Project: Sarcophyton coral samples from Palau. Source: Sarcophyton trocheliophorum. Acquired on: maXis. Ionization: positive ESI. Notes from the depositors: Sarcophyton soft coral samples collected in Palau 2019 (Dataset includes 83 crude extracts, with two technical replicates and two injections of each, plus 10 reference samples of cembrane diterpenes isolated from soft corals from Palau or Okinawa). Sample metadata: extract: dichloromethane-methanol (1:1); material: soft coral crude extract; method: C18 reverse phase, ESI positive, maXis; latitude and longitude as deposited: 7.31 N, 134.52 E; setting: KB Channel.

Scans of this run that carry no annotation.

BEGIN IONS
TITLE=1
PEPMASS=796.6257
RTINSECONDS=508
104.0767 41
132.0759 21
184.0523 999
185.0552 70
796.6254 63
END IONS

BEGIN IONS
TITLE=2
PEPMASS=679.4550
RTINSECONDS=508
191.0849 108
243.1188 115
285.1689 90
297.1703 92
299.1482 188
301.1650 185
315.1813 98
317.1612 264
325.2025 106
327.1830 120
327.2189 215
341.1979 311
342.2061 164
343.1794 114
343.2142 999
344.2177 250
357.1971 101
359.2078 385
360.2141 128
369.1959 650
370.1966 158
373.1894 98
387.2061 111
429.2198 355
619.3964 126
621.4119 248
677.4360 304
679.4553 203
END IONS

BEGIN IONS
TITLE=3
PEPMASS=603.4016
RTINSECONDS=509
105.0010 55
173.0708 50
174.0786 61
175.0871 194
191.0470 142
203.0488 51
217.1015 130
229.1025 49
231.1195 58
246.1073 147
257.1371 107
283.1544 98
283.1895 500
284.1938 117
285.1325 135
297.2057 270
298.2100 66
299.1488 252
300.1562 252
301.1639 273
302.1678 52
311.1857 122
317.1609 43
325.2021 139
326.2106 771
327.2168 534
328.2213 95
603.4012 999
END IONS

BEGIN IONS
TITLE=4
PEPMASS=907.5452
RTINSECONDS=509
104.0767 6
313.2614 9
314.2686 6
497.3070 7
603.3988 5
651.2988 25
652.2993 12
659.3624 72
660.3661 21
661.3679 8
745.4926 10
907.5444 999
END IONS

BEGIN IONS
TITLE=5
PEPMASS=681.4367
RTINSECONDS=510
191.0472 20
213.1087 22
217.1039 22
297.1703 24
299.1523 25
301.1666 31
315.1479 19
317.1609 47
326.2122 18
327.2154 34
329.1977 20
341.1986 48
342.2058 20
343.2146 194
344.2198 39
359.2100 49
369.1959 258
370.1999 67
375.2059 20
387.2025 19
429.2178 114
430.2269 24
619.3936 21
621.4125 73
622.4171 34
678.4586 27
679.4663 64
681.4358 999
END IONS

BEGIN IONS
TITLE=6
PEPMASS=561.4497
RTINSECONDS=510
79.0194 50
93.0378 49
95.0537 66
105.0407 53
107.0545 44
109.0714 58
119.0585 52
121.0735 55
129.0429 51
133.0746 281
134.0776 60
135.0906 94
145.0747 69
147.0922 144
159.0934 60
171.0938 86
187.1304 57
203.1603 76
213.1451 317
214.1472 50
231.1575 267
232.1604 68
305.1967 173
306.2019 67
310.2987 45
313.2617 999
314.2655 191
559.5156 53
END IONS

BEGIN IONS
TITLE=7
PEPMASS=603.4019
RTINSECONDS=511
159.0917 32
161.0697 44
173.0715 70
174.0784 59
175.0865 104
188.0960 253
189.1024 48
191.0464 75
203.0492 34
217.1003 52
231.1185 107
243.1207 104
246.1061 76
257.1365 67
283.1566 43
283.1895 110
284.1951 32
285.1337 65
297.2065 60
299.1485 98
300.1564 132
301.1644 155
311.1877 57
325.2034 85
326.2105 753
327.2166 317
328.2212 54
603.4016 999
END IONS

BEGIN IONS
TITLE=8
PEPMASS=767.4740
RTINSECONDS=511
124.9722 7
135.0897 8
146.9572 6
161.1084 7
173.1101 7
184.0517 270
185.0561 17
307.2161 13
321.3039 6
333.2325 11
469.2711 6
491.2587 166
492.2612 34
493.2654 8
517.2737 97
518.2791 29
519.2807 11
709.5149 10
765.5140 29
767.4731 999
END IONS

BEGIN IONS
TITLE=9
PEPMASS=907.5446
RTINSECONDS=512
104.0749 90
132.0742 27
184.0536 123
207.9752 33
313.2659 25
317.1584 24
321.3015 34
326.2115 44
390.0233 34
469.2757 22
491.2524 58
518.4906 23
538.5226 35
603.4035 50
604.4047 45
655.3247 28
659.3557 61
698.4254 39
767.4748 429
768.4797 252
769.4766 71
791.4622 24
851.5593 49
903.5734 28
904.5762 73
905.5500 37
905.6360 48
907.5444 999
END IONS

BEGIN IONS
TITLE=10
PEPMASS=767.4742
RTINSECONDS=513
135.0907 9
161.1093 14
184.0522 382
185.0551 19
307.2164 8
321.3050 10
333.2326 26
469.2774 8
491.2576 177
492.2607 55
517.2759 126
518.2784 35
709.5157 15
765.5127 16
767.4738 999
END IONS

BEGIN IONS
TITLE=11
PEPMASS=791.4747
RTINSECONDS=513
124.9719 21
184.0522 999
515.2583 56
517.2743 51
788.6047 29
789.5289 26
791.4735 345
END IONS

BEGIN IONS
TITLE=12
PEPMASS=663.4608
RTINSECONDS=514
175.0879 139
283.1518 110
297.1711 137
301.1648 114
317.1606 371
318.1637 90
325.2029 194
326.2108 332
327.1821 139
327.2180 408
341.1983 536
342.2036 203
343.2143 999
344.2188 179
345.2256 113
357.1913 275
358.2000 93
359.2101 885
360.2176 209
361.2234 151
373.1894 98
375.2100 109
535.4855 111
603.4044 276
604.4060 119
660.4420 195
661.4443 510
663.4562 393
END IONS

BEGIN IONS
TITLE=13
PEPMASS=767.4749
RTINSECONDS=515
86.0635 24
184.0522 999
185.0570 43
321.3045 34
327.2205 23
361.2612 21
491.2575 36
517.2759 27
709.5140 64
765.5064 27
767.4743 250
END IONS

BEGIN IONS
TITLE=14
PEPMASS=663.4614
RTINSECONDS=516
175.0877 141
191.0852 106
263.2407 102
283.1891 102
299.1521 154
301.1661 134
317.1602 677
318.1642 117
325.2048 156
326.2110 672
327.2158 291
328.2216 117
341.1986 512
342.2044 210
343.2146 999
344.2202 180
345.1932 113
357.1939 241
359.2093 563
360.2132 198
361.2236 165
517.4768 106
535.4871 201
603.3999 283
604.4075 189
660.4471 163
661.4434 523
663.4621 367
END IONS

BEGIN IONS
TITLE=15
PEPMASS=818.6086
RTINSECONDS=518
85.0691 28
86.0639 60
99.0862 20
146.9568 220
184.0520 999
185.0564 50
591.4929 45
592.4998 27
613.5566 121
614.5599 50
635.5395 260
636.5417 128
637.5475 31
757.5137 27
759.5331 870
760.5374 484
761.5365 111
762.5408 25
763.5121 55
815.6060 28
816.4904 22
816.5972 32
818.6072 704
END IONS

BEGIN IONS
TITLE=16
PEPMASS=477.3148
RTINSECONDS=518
85.0683 60
91.0213 53
93.0390 63
153.0298 282
154.0318 49
165.0682 999
166.0758 132
184.0533 92
191.0886 54
205.1096 59
285.2346 61
305.1223 53
311.0126 47
365.1838 194
366.1852 53
417.3538 45
437.1765 45
475.3009 104
475.4138 150
477.3145 585
END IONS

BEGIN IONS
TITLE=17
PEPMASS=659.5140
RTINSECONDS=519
126.0039 52
245.2107 64
262.2385 729
263.2414 188
264.2522 38
274.2391 45
278.2343 41
292.2503 45
296.2465 188
297.2515 37
317.1617 56
326.2119 84
327.2181 40
341.1981 124
343.2155 147
350.2939 61
357.1936 53
359.2108 83
486.4656 73
498.4647 62
499.4707 44
516.4755 836
517.4786 365
518.4830 53
534.4859 999
535.4894 392
536.4924 116
656.5738 37
END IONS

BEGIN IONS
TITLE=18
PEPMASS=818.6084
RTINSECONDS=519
86.0633 38
146.9571 257
184.0526 698
185.0546 47
489.2400 20
591.4949 34
613.5547 135
614.5573 65
635.5377 308
636.5432 143
637.5443 47
759.5334 999
760.5361 494
761.5400 125
762.5412 23
763.5128 38
815.6212 25
816.6117 23
818.6069 603
END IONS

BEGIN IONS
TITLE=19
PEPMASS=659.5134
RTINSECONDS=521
126.0029 34
245.2114 51
262.2383 651
263.2414 132
274.2417 48
278.2354 32
292.2507 47
296.2468 185
297.2483 30
325.2037 27
326.2115 37
327.2191 33
341.1990 95
343.2144 95
350.2947 47
357.1953 46
359.2094 36
486.4619 61
487.4683 30
498.4622 51
499.4639 29
516.4747 817
517.4784 309
518.4837 65
534.4860 999
535.4893 416
536.4932 74
657.4404 54
END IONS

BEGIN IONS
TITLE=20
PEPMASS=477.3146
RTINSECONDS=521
107.0183 12
125.0326 135
126.0358 14
135.0171 72
153.0301 527
154.0336 56
165.0681 37
171.0428 380
172.0457 52
193.0302 19
253.0551 15
305.1615 122
306.1640 15
365.1843 241
366.1868 49
417.2902 128
418.2956 37
477.3146 999
END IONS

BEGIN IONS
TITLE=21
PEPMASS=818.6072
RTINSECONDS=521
86.0633 53
113.1030 22
146.9570 277
184.0521 526
185.0555 35
591.4971 26
603.4904 28
613.5582 153
614.5613 64
635.5379 271
636.5411 151
637.5447 28
759.5331 999
760.5379 491
761.5404 125
763.5108 26
815.6299 24
816.6080 29
818.6057 639
END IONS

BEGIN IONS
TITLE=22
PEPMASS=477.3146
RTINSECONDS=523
96.0199 13
105.0392 15
107.0173 28
123.0212 18
124.9708 13
125.0313 106
135.0184 83
153.0302 595
154.0342 60
155.0468 19
165.0674 118
171.0425 424
172.0457 74
190.1016 12
205.1063 13
229.1043 14
271.1108 16
305.1595 98
306.1634 16
307.0981 16
362.2242 25
365.1844 255
366.1855 74
417.2910 142
418.2963 32
474.3431 14
475.3651 28
477.3138 999
END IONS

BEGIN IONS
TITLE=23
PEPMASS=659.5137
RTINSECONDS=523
245.2104 57
262.2383 658
263.2409 128
274.2379 37
278.2350 46
292.2511 47
296.2455 136
325.2035 41
341.2003 80
343.2141 117
350.2969 59
357.1955 40
359.2105 53
369.1949 156
370.2010 45
429.2203 97
486.4620 77
487.4662 39
498.4646 71
516.4746 815
517.4785 334
518.4788 45
534.4853 939
535.4889 345
536.4908 69
597.4154 55
603.3961 40
657.4346 999
END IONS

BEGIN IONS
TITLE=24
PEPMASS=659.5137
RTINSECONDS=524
245.2104 46
262.2381 719
263.2420 131
274.2404 51
278.2317 50
292.2503 48
296.2456 209
317.1610 70
325.2022 46
341.1992 121
343.2156 234
350.2978 76
357.1941 68
359.2089 82
369.1957 230
370.1984 51
429.2180 100
486.4643 90
498.4664 73
516.4750 846
517.4778 322
518.4832 56
534.4860 927
535.4886 348
536.4934 99
597.4107 66
603.4012 78
657.4347 999
END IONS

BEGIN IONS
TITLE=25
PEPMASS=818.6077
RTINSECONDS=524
85.0684 24
86.0632 66
113.1032 20
146.9574 298
184.0523 620
429.2648 21
515.2547 81
516.2602 34
543.2957 51
544.2917 20
613.5558 160
614.5569 63
635.5382 340
636.5399 167
637.5419 27
759.5325 999
760.5358 538
761.5395 147
762.5396 23
763.5185 40
815.5958 26
816.5673 23
816.6300 24
818.6067 751
END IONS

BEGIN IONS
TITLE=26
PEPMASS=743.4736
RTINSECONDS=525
184.0524 660
185.0560 17
309.2317 17
313.2618 42
323.2106 20
491.2585 136
492.2593 39
493.2730 99
494.2759 35
495.2909 24
561.4495 31
743.4734 999
END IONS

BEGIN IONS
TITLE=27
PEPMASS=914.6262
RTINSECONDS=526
104.0769 180
179.1583 173
184.0523 178
257.2122 999
258.2141 201
274.2386 323
275.2232 363
280.2503 756
305.9691 420
376.3129 373
394.3245 551
510.3902 185
536.4816 282
554.4918 836
555.4966 311
556.5074 230
572.5041 769
573.5060 346
639.2803 266
734.5623 184
743.4755 212
896.6188 305
897.6218 198
910.5667 321
910.7177 334
911.5669 512
911.7214 402
912.7262 232
END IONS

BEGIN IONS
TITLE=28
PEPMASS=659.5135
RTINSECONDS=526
245.2092 52
262.2379 768
263.2411 165
278.2342 42
292.2502 83
296.2465 229
317.1619 65
325.2041 47
326.2098 61
341.1967 120
343.2146 388
350.2948 62
357.1953 55
359.2093 81
369.1957 148
370.1981 43
429.2195 73
486.4637 106
498.4626 57
516.4744 842
517.4775 318
518.4822 51
534.4855 999
535.4883 396
536.4962 69
547.3328 59
599.4366 63
657.4349 683
END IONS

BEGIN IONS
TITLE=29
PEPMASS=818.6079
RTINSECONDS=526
85.0689 26
86.0628 78
146.9568 259
184.0521 566
185.0558 35
543.2930 26
613.5568 149
614.5601 75
635.5391 328
636.5396 145
637.5447 34
759.5336 999
760.5353 527
761.5420 130
762.5465 24
763.5204 38
798.5941 24
815.6167 23
816.6039 42
818.6077 697
END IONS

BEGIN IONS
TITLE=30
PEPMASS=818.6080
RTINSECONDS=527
85.0679 33
86.0638 63
146.9569 254
184.0524 518
613.5538 139
614.5588 71
615.5616 21
635.5393 287
636.5409 157
637.5458 22
759.5330 999
760.5370 527
761.5408 145
763.5168 32
798.5932 35
816.6080 32
818.6069 707
END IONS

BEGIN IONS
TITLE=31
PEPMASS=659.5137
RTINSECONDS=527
126.0043 69
245.2119 54
262.2383 772
263.2413 155
278.2366 67
292.2517 91
296.2475 191
297.1690 66
317.1603 65
325.2031 77
327.2193 59
341.1970 162
343.2150 793
344.2192 76
350.2948 75
353.1960 52
359.2096 102
486.4627 93
498.4630 78
516.4733 978
517.4780 361
518.4819 88
534.4859 999
535.4891 385
536.4916 102
599.4395 105
656.5778 69
657.4339 230
END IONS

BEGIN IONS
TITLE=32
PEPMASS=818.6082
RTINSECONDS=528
85.0673 38
86.0628 42
104.0766 37
146.9571 344
184.0523 597
185.0554 29
613.5583 165
614.5590 45
635.5374 272
636.5428 145
637.5469 49
759.5335 999
760.5353 511
761.5377 122
763.5174 42
798.5905 52
799.5892 25
816.6045 75
818.6086 727
END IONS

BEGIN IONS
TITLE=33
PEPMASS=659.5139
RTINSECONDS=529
126.0032 78
245.2090 54
262.2382 817
263.2428 135
274.2393 71
278.2328 55
292.1404 62
292.2453 52
296.2467 213
317.1606 76
326.2122 82
327.2171 72
341.1990 238
342.2004 67
343.2147 533
350.2970 57
355.1778 65
357.1954 118
359.2120 129
516.4751 999
517.4747 326
534.4849 956
535.4889 480
538.5170 51
599.4371 94
603.3984 57
656.5739 85
657.4355 138
END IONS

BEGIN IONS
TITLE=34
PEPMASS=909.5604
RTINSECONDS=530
104.0762 5
184.0536 7
313.2594 7
314.2684 6
347.0864 5
653.3122 30
654.3159 11
659.3637 58
660.3640 25
661.3704 6
747.4999 10
748.5112 7
909.5601 999
END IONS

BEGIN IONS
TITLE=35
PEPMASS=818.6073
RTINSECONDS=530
71.0500 24
86.0628 84
104.0770 31
146.9570 275
184.0524 596
185.0548 34
613.5565 122
614.5607 72
635.5413 282
636.5450 150
637.5457 40
759.5338 999
760.5386 500
761.5412 138
763.5131 35
798.5895 121
799.5966 79
816.6010 173
818.6077 664
END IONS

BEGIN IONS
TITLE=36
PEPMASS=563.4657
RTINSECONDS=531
93.0373 33
95.0531 65
107.0558 29
109.0711 46
121.0731 54
123.0892 34
133.0753 30
135.0905 116
137.1050 28
145.0753 34
147.0931 46
149.1080 125
159.0922 57
173.1104 38
205.1749 56
215.1609 152
233.1733 171
234.1771 33
239.2212 53
257.2308 33
282.2668 40
307.2153 205
308.2144 47
310.3006 29
313.2625 999
314.2650 181
545.4559 34
561.3906 28
END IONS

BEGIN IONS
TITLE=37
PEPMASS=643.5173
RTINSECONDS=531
121.0732 39
133.0739 38
245.2100 37
256.2479 55
262.2383 546
263.2411 101
264.2531 85
280.2510 257
281.2529 41
325.2067 37
327.2189 52
334.2990 42
341.1980 182
342.2030 51
343.2148 80
355.2118 37
477.3150 55
500.4799 999
501.4816 322
502.4908 175
503.4958 42
518.4907 893
519.4927 317
520.5026 183
522.5226 122
625.5056 51
641.4373 46
643.5220 53
END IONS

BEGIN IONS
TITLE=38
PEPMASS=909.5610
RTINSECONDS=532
104.0769 8
259.1551 8
313.2652 9
314.2641 7
347.0829 6
497.3067 5
653.3145 33
654.3203 7
659.3621 64
660.3691 23
661.3725 6
747.5061 14
748.5006 6
909.5603 999
END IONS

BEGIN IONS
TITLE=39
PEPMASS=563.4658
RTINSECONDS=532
71.0505 56
79.0205 43
85.0680 51
93.0382 55
95.0531 73
105.0406 50
109.0709 49
121.0748 94
123.0871 43
135.0899 173
145.0741 42
147.0931 57
149.1078 180
159.0948 96
173.1113 66
185.1099 43
215.1607 271
233.1726 192
239.2220 52
248.1111 70
257.2292 66
282.2652 79
307.2162 200
308.2178 54
310.2963 73
313.2613 999
314.2646 230
561.4028 62
END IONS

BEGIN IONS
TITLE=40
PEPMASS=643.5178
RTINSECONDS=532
95.0539 44
107.0555 35
119.0569 39
126.0044 33
133.0742 35
245.2081 32
256.2467 33
262.2387 617
263.2418 141
264.2546 91
280.2495 252
281.2526 41
334.3024 42
341.1983 80
343.2133 73
357.1935 33
477.3133 57
500.4791 901
501.4819 397
502.4918 137
503.5023 36
518.4897 999
519.4927 385
520.5021 156
521.5109 49
522.5222 123
625.5024 34
641.4434 53
END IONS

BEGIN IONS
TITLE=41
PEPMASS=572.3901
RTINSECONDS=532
119.0567 8
147.0918 9
174.1034 9
175.0894 18
202.1022 92
203.1075 11
220.1160 38
221.0990 10
230.1000 29
231.1041 8
248.1127 169
249.1150 23
266.1241 146
267.1286 23
288.1073 42
317.1593 17
348.1325 37
349.1329 8
400.2383 130
401.2451 27
460.2621 190
461.2645 60
462.2690 9
512.3681 153
513.3702 55
569.4028 8
569.4314 10
572.3904 999
END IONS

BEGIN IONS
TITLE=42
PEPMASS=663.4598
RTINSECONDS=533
147.9882 45
262.2355 37
299.1497 39
317.1614 31
325.2005 44
326.2110 32
327.2172 80
328.2224 31
341.1982 71
342.2053 38
343.2143 999
344.2185 266
345.2226 40
357.1918 40
359.2091 118
360.2113 39
517.4760 93
535.4919 106
538.5157 81
540.4721 66
558.4828 82
603.4037 42
604.4056 31
645.4521 37
660.4360 62
660.5124 34
661.4474 90
663.4606 96
END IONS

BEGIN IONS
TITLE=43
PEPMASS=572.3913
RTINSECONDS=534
133.0737 7
174.1060 9
175.0899 19
202.1030 85
203.1079 18
220.1150 35
221.1030 10
230.1003 33
248.1115 197
249.1165 24
266.1225 153
267.1265 24
288.1049 32
289.1103 9
317.1609 32
318.1683 12
348.1313 34
400.2386 154
401.2420 38
402.2455 8
460.2626 193
461.2655 54
462.2696 10
512.3677 162
513.3721 64
514.3755 12
569.3943 13
572.3902 999
END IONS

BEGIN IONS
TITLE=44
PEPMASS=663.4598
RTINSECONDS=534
147.9877 215
262.2399 55
263.2413 41
317.1615 49
325.2007 42
327.2177 94
341.1975 138
342.2033 44
343.2140 999
344.2172 226
345.2232 42
357.1953 47
359.2091 241
360.2107 61
517.4793 104
535.4871 121
538.5146 116
539.5172 41
540.4716 238
541.4727 80
558.4833 263
559.4883 76
603.4064 53
645.4492 41
660.4369 76
660.5136 51
661.4401 96
663.4600 211
END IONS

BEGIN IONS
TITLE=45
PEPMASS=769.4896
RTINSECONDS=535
184.0521 812
185.0557 45
339.2791 20
493.2736 124
494.2757 32
517.2736 137
518.2765 54
625.5177 81
626.5207 44
769.4894 999
END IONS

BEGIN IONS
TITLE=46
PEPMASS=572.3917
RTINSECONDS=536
109.0681 40
119.0528 62
132.0733 52
145.0761 41
192.1518 55
202.1034 127
220.1159 48
230.0987 43
248.1115 197
249.1176 38
266.1248 118
274.2047 60
288.1045 43
299.1490 168
300.1534 50
317.1619 77
331.2272 57
400.2370 122
401.2360 48
430.4002 117
448.4152 64
460.2626 226
461.2923 110
512.3712 126
513.3682 53
569.3951 231
570.3994 141
572.3918 999
END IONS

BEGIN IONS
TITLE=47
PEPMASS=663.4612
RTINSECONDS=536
129.9755 154
147.9886 829
317.1615 58
325.2040 51
326.2093 107
327.2181 196
328.2224 51
329.1025 128
341.1996 145
343.2142 739
344.2171 201
357.1005 119
357.1933 56
359.2107 800
360.2123 197
389.1263 59
517.4776 64
518.4886 53
535.4916 79
538.5175 247
539.5183 60
540.4733 893
541.4763 257
558.4839 999
559.4875 288
603.4014 97
661.4483 72
663.4603 859
END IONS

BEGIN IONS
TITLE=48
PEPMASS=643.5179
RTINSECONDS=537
81.0357 20
95.0537 30
97.0697 21
109.0715 27
119.0571 29
126.0040 23
133.0746 25
245.2110 37
256.2481 39
262.2381 665
263.2415 137
280.2499 242
281.2531 50
334.3004 45
500.4793 999
501.4825 386
502.4864 70
518.4902 967
519.4932 360
520.4974 68
625.5059 42
END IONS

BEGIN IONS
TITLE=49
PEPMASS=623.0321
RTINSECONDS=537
262.2384 79
289.9309 43
331.9433 77
351.9521 55
393.9623 153
413.9709 79
415.9659 86
455.9812 131
457.9772 41
475.9897 156
477.9849 295
478.9810 35
540.0030 740
541.0074 84
558.0146 244
623.0315 999
END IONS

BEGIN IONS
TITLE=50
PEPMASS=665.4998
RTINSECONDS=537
129.9761 144
147.9887 806
299.1502 42
300.2770 39
301.1624 43
317.1622 54
325.2029 40
326.2105 86
327.2168 107
329.1021 68
343.2141 616
344.2185 170
357.0994 65
359.2090 269
360.2147 69
389.1248 43
538.5164 206
539.5199 61
540.4730 785
541.4766 298
542.4781 51
558.4842 867
559.4873 378
560.4930 65
603.3992 107
604.4107 36
663.4596 274
665.4997 999
END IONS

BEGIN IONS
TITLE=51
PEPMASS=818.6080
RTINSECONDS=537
86.0631 81
104.0767 207
132.0755 94
146.9567 224
184.0525 776
185.0574 22
613.5583 106
614.5605 53
635.5377 240
636.5389 108
637.5429 22
687.4809 33
759.5332 818
760.5381 437
761.5388 105
763.5186 31
798.5921 378
799.5971 215
800.5980 54
816.6017 999
818.6084 677
END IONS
